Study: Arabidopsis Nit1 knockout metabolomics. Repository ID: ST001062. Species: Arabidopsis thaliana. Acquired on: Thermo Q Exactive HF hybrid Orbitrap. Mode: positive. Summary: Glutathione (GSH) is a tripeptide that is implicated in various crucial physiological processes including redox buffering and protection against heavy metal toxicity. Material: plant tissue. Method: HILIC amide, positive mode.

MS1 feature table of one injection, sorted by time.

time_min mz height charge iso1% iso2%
8.21 233.1132 1.7e6 - - -
8.21 74.0602 1.5e6 - - -
8.21 129.1023 7.7e5 - - -
8.21 233.1861 5.4e5 - - -
8.23 125.0428 1.5e6 1 13 -
8.23 161.0922 9.5e5 - - -
8.24 278.0639 2.4e6 1 11 -
8.24 518.1187 5.7e5 - - -
8.25 64.0190 2.2e6 - - -
8.25 294.0378 1.7e6 - - -
8.25 64.0201 1.4e6 - - -
8.25 73.0289 6.7e5 - - -
8.27 331.1504 1.4e6 1 16 -
8.27 233.0634 3.9e6 1 7 -
8.27 388.1354 2.1e6 1 18 -
8.27 90.0551 1.3e6 - - -
8.27 157.0973 1.2e6 - - -
8.27 115.0868 1.1e6 - - -
8.27 170.1653 9.7e5 - - -
8.27 193.0821 7.1e5 - - -
8.27 345.0794 6.7e5 - - -
8.27 249.0374 5.7e5 - - -
8.28 158.0813 7.4e5 - - -
8.28 214.0994 5.6e5 - - -
8.30 251.1062 1.7e6 1 21 -
8.30 69.0336 1.3e6 - - -
8.30 254.1138 1.1e6 - - -
8.30 312.1305 8.4e5 - - -
8.30 383.0765 7.1e5 1 11 -
8.30 258.1088 5.6e5 - - -
8.30 238.0923 5.3e5 - - -
8.30 176.0919 9.9e5 - - -
8.30 143.0816 8.3e5 - - -
8.30 256.1024 8.2e5 - - -
8.31 462.1822 4.6e6 1 20 6
8.31 527.1587 4.2e6 1 20 5
8.31 99.0442 2.5e6 - - -
8.31 509.1482 1.8e6 1 22 -
8.31 168.0657 1.3e6 - - -
8.31 400.1452 1.2e6 - - -
